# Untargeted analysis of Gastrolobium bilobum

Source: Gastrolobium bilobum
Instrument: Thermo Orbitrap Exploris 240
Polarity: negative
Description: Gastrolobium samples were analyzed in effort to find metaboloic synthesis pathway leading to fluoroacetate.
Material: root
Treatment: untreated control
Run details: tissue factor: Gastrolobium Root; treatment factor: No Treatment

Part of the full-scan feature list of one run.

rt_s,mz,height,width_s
65,296.9815,1.7e5,5
65,146.0346,7.6e4,4
65,319.0670,5.9e4,3
65,282.0547,5.7e4,1
65,375.0157,5.3e4,3
65,238.0287,3.6e5,6
65,263.0408,3.1e5,3
65,101.0244,1.5e5,3
65,174.0170,1.1e5,3
65,322.1144,1.1e5,2
65,102.0196,1.0e5,4
65,68.0142,5.3e4,5
65,79.0176,4.8e4,1
66,100.0121,1.9e5,5
66,239.0295,1.1e5,3
66,195.1009,4.3e4,1
66,91.0086,1.3e5,1
66,190.0357,2.8e5,3
66,184.0746,1.1e5,3
66,113.9914,5.8e4,2
66,343.2085,4.9e4,1
66,492.3138,8.1e4,2
66,192.8405,4.3e4,3
66,266.0896,8.5e4,3
66,262.0908,6.6e4,2
67,294.0284,1.4e5,3
67,195.0511,1.4e5,6
67,177.0405,9.4e4,3
67,249.0253,6.8e4,3
67,149.0455,1.0e5,2
67,223.0461,7.8e4,2
67,211.0936,2.2e5,3
67,380.0824,1.1e5,3
67,209.0666,4.8e4,2
67,329.0855,2.2e5,2
67,293.0513,4.8e4,2
67,129.9758,1.2e5,3
67,88.0040,7.5e4,5
67,279.0811,5.4e4,1
67,333.0942,9.2e4,4
67,226.0125,7.7e4,1
67,201.0649,5.3e4,2
68,228.0838,2.4e5,2
68,362.0158,5.7e4,2
68,253.0314,1.5e5,2
68,311.0184,8.5e4,3
68,68.9958,9.3e4,3
68,326.9032,5.1e4,2
68,185.0221,4.8e4,1
68,405.0066,5.2e4,3
68,181.0142,5.0e4,3
68,390.8701,4.4e4,3
68,93.0079,4.5e5,15
68,237.0087,1.0e5,2
68,188.9418,5.5e4,2
68,331.9478,4.9e4,1
68,255.0109,4.3e4,3
68,307.9348,6.4e4,1
68,554.9964,5.8e4,2
68,250.0026,5.5e4,3
69,272.0260,7.1e4,6
69,299.9191,5.6e4,3
69,291.0484,4.6e4,1
69,163.0248,4.4e4,1
69,322.9870,6.9e4,4
69,120.0316,2.1e5,3
69,417.0787,1.0e5,4
69,383.9903,7.9e4,3
69,285.9085,4.4e4,1
70,202.0728,6.9e4,3
70,457.0489,4.4e4,4
70,311.0498,1.5e5,2
70,327.0237,8.9e4,3
70,194.9243,5.6e4,5
70,309.0657,5.5e4,4
70,244.0657,4.5e5,3
70,342.9871,2.2e5,3
70,184.9929,4.8e4,3
70,79.0176,5.2e4,4
70,178.8152,4.4e4,3
70,388.9924,1.0e5,3
70,410.9744,8.7e4,2
70,389.0619,5.5e4,1
70,280.0424,3.0e5,3
70,302.0453,1.3e5,2
70,68.9958,9.5e4,2
70,227.0595,7.6e4,8
70,275.9061,5.7e4,9
70,607.0391,4.7e4,1
70,57.9757,4.5e4,4
71,332.0735,8.6e4,4
71,360.9979,6.2e4,3
71,227.0040,4.6e4,3
71,358.0588,4.0e5,4
71,391.1359,1.6e5,1
71,332.9588,4.3e4,3
71,68.9959,9.6e4,1
71,263.0389,5.1e4,3
71,339.0932,9.9e4,2
71,308.0740,7.6e4,4
72,212.0412,6.2e4,3
72,248.9219,9.4e4,9
72,297.1530,4.6e4,5
72,209.9190,4.6e4,3
72,171.0299,4.3e4,4
72,328.0786,6.0e4,2
72,147.0663,1.4e5,5
72,210.8672,6.5e4,5
72,163.9288,6.8e4,6
72,393.9824,4.9e4,2
72,82.9719,4.7e4,11
73,496.1098,3.9e5,2
73,240.9022,1.7e5,4
73,533.0392,5.9e4,1
73,144.9433,5.9e4,10
73,124.9840,1.5e5,4
73,386.0183,6.0e4,3
73,292.8964,5.6e4,4
73,159.8694,4.4e4,2
73,243.8992,5.4e5,4
73,368.9599,5.3e4,2
73,403.0082,4.6e4,2
73,224.9088,2.9e5,5
73,247.8923,5.2e4,3
73,245.8949,2.4e5,4
73,445.1141,1.4e5,1
73,508.1098,1.3e5,2
73,68.9958,1.0e5,3
73,195.9061,8.7e4,3
73,258.0255,5.4e4,3
73,369.9549,4.4e4,3
73,212.8848,2.4e5,5
73,188.8947,7.1e4,5
73,145.9417,5.7e4,11
73,89.0244,4.9e5,9
73,276.0361,1.1e5,3
73,197.9632,8.0e4,5
73,181.0142,6.3e4,2
73,227.0527,5.2e4,3
73,79.0176,5.1e4,4
74,303.0834,1.9e5,3
74,394.9764,9.8e4,3
74,421.9991,6.4e4,2
74,299.9191,4.8e4,5
74,213.9167,4.7e4,3
74,122.8944,4.6e4,5
74,207.9186,3.0e5,9
74,392.9795,2.6e5,3
74,186.8976,2.4e5,4
74,168.8871,1.4e5,5
74,143.8652,1.4e5,5
74,239.9036,1.2e5,4
74,419.9984,1.1e5,2
74,84.0091,6.2e4,2
74,326.9033,4.9e4,5
74,191.8551,4.8e5,6
74,365.9605,4.2e5,3
74,213.8834,1.6e5,4
74,170.8842,5.7e4,5
74,251.0204,4.7e4,5
74,93.0206,1.6e5,3
74,195.8553,7.2e4,5
74,375.9892,6.9e4,4
74,192.8406,6.0e4,21
74,141.8681,2.1e5,5
74,258.9159,1.4e5,10
74,226.9093,8.2e4,5
74,162.9399,5.3e4,7
74,159.8787,7.6e4,4
74,182.8967,7.4e4,6
74,338.8594,7.1e4,4
74,191.9321,6.8e4,6
74,197.8898,3.7e5,5
74,185.8657,2.9e5,5
74,199.8868,1.4e5,4
74,225.9781,5.2e4,4
74,526.1206,5.0e4,2
75,188.9331,1.3e5,10
75,159.8868,7.9e4,5
75,238.8583,5.4e4,5
75,199.8501,4.7e4,5
75,265.8773,1.1e5,4
75,463.1250,5.3e4,1
75,188.9493,1.2e5,4
75,168.8363,5.8e4,3
75,161.8845,5.1e4,6
75,184.9928,4.3e4,1
75,175.9812,8.4e4,7
75,506.1883,7.0e4,2
75,378.8103,5.0e4,3
75,408.8232,4.8e4,6
75,376.8125,9.2e4,3
75,307.8560,5.6e4,5
75,486.7662,4.5e4,3
75,68.9958,1.4e5,4
75,172.8305,5.0e4,5
75,63.9926,4.7e4,2
75,241.9159,4.7e4,2
76,386.8413,2.3e5,6
76,192.9286,1.5e5,7
76,197.8522,8.3e4,5
76,189.0767,7.6e4,2
76,153.9000,7.0e4,6
76,186.8641,5.5e4,3
76,229.8741,4.5e4,3
76,330.8066,4.5e4,1
76,353.8489,5.6e4,6
76,90.0277,4.3e4,5
76,161.0456,4.9e4,4
76,384.8460,4.4e4,5
76,335.8620,4.3e4,5
76,102.9488,1.4e5,22
76,187.8887,4.8e4,2
76,331.9325,4.5e4,5
76,162.9869,4.5e4,6
76,121.0394,4.4e4,2
76,98.9068,4.3e4,4
76,170.8708,2.2e5,3
76,349.8672,1.1e5,5
76,166.8332,5.9e4,6
76,326.8301,5.6e4,5
76,171.9469,1.1e5,4
76,386.1302,7.2e4,2
76,482.7894,5.1e4,4
76,385.8450,5.0e4,4
76,321.9037,4.7e4,1
77,336.8588,2.1e5,6
77,172.8678,1.4e5,4
77,281.0515,1.2e5,4
77,146.9234,8.8e4,9
77,391.0599,8.6e4,2
77,194.9243,7.5e4,10
77,281.1063,6.2e4,4
77,126.8810,5.7e4,3
77,388.8414,5.5e4,5
77,305.0447,4.8e4,2
77,271.9215,4.3e4,2
77,180.8996,2.2e5,5
77,340.8367,9.8e4,6
77,308.1252,9.4e4,2
77,335.0732,5.4e4,1
77,394.1353,5.3e4,1
77,178.9204,5.2e4,3
77,275.8798,4.3e4,4
77,336.0938,5.2e5,1
77,246.1329,2.3e5,2
77,537.2714,9.0e4,1
77,136.9099,8.5e4,3
77,410.0517,4.7e5,2
77,311.0622,2.8e5,2
77,273.0204,7.9e4,2
77,345.9867,1.1e5,2
77,391.9921,7.3e4,3
77,184.8897,4.6e4,3
78,433.1143,6.5e4,1
78,361.0887,4.8e4,1
78,118.0226,3.3e5,1
78,386.9900,1.0e5,2
78,112.0405,4.6e4,1
78,284.0445,4.3e4,2
78,362.8748,1.4e5,4
78,208.9124,1.0e5,3
78,201.9969,8.7e4,3
78,68.0142,5.4e4,4
78,159.8693,4.5e4,2
78,216.9155,8.8e4,3
78,227.0600,8.6e4,4
78,185.0067,6.6e4,3
78,374.8746,5.8e4,3
78,162.8934,4.6e4,6
78,216.9441,4.2e5,3
78,206.9153,3.3e5,3
78,274.9496,1.7e5,2
78,284.9317,7.0e4,3
78,296.9307,6.9e4,1
79,288.9653,1.3e5,2
79,241.8843,7.4e4,2
79,199.9418,7.4e4,3
79,200.9021,6.7e4,2
79,166.9936,5.3e4,3
79,73.0295,2.3e5,2
79,231.0121,1.7e5,2
79,257.0279,1.0e5,2
79,269.9110,9.4e4,1
79,279.8579,6.9e4,1
79,277.8610,6.1e4,2
79,521.0869,4.4e4,1
79,301.0153,4.7e5,3
79,242.8920,1.4e5,3
79,537.2725,5.6e4,1
79,257.9473,1.6e5,3
79,214.9178,1.3e5,3
79,243.0122,9.3e4,2
79,207.0146,7.1e4,2
79,235.9189,5.1e4,3
79,185.9261,2.3e5,3
79,363.1562,1.2e5,2
79,229.8656,1.0e5,3
79,243.9317,2.5e5,2
79,142.0663,1.3e5,1
79,189.0041,1.2e5,2
79,172.9543,5.1e4,2
79,243.8813,4.8e4,2
79,463.0811,4.6e4,1
79,161.0092,4.3e4,2
79,140.9861,4.3e4,3
79,233.9364,1.7e5,4
79,244.8891,8.4e4,4
79,159.0300,4.9e4,2
80,197.8079,9.0e4,2
80,249.9422,7.3e4,4
80,283.0309,6.6e4,2
80,195.8108,6.3e4,3
80,186.9341,5.7e4,3
80,221.9029,5.1e4,4
80,349.1408,4.6e4,1
80,199.8050,4.5e4,3
80,255.8222,3.3e5,3
80,286.9997,2.0e5,3
80,230.8734,1.1e5,3
80,263.8894,9.5e4,5
80,227.0556,8.9e4,4
80,227.8686,1.8e5,2
80,261.8924,1.4e5,4
80,259.8162,1.3e5,2
80,194.8966,1.2e5,3
80,297.8691,1.1e5,2
80,282.9153,7.1e4,1
80,177.0629,5.0e4,2
80,192.8996,3.8e5,4
80,299.8661,1.3e5,1
80,260.9340,1.1e5,2
80,219.9186,1.0e5,4
80,68.9958,1.0e5,2
80,255.8953,9.6e4,4
80,242.0154,6.4e4,3
80,158.9388,5.6e4,5
80,242.0517,4.9e4,2
80,202.9285,3.6e5,5
80,257.8192,3.3e5,3
80,228.8764,1.7e5,3
80,357.8802,5.8e4,5
80,315.8335,6.2e4,7
80,360.8588,5.3e4,2
80,189.0767,4.9e4,1
81,366.8572,1.3e5,2
81,68.9957,1.1e5,1
81,178.8152,8.8e4,2
81,240.8709,5.0e4,2
81,188.8947,4.5e4,4
81,348.8587,1.3e5,3
81,187.9813,8.1e4,3
81,162.8935,5.2e4,3
81,311.0563,5.7e4,1
81,267.8480,4.8e4,7
81,267.0661,4.8e4,1
81,180.8130,5.8e4,9
81,161.8758,5.7e4,9
81,75.0087,1.5e5,5
81,190.8586,9.6e4,5
81,176.8174,5.8e4,9
81,234.7614,5.1e4,6
81,245.9842,2.4e5,9
81,316.7392,1.1e5,3
81,270.9159,6.7e4,4
82,186.8976,1.1e5,5
82,212.8848,9.9e4,3
82,512.1048,5.7e4,4
82,265.8773,6.7e4,5
82,79.0176,4.8e4,4
82,191.8551,4.9e5,9
82,248.0800,3.9e5,1
82,143.8652,1.2e5,6
82,497.1673,1.1e5,1
82,197.8522,1.1e5,4
82,159.8868,7.4e4,8
82,237.0252,7.1e4,8
82,141.8681,1.9e5,9
82,542.1151,1.5e5,1
82,317.8305,6.4e4,4
82,213.8833,6.0e4,4
82,182.9781,5.9e4,3
82,241.8989,2.9e5,4
82,188.8615,1.3e5,9
82,195.8553,8.1e4,3
82,271.0048,1.3e5,2
83,239.9005,1.7e5,2
83,199.8868,1.5e5,7
83,249.9293,6.7e4,1
83,318.7374,4.5e4,5
83,197.8898,5.1e5,5
83,212.8814,1.9e5,1
83,458.1881,1.3e5,1
83,279.0359,1.2e5,2
83,232.9387,9.5e4,1
83,268.9199,6.8e4,2
83,145.9417,5.2e4,1
83,363.9729,4.8e4,1
83,191.0198,4.3e4,2
83,441.1976,1.8e5,1
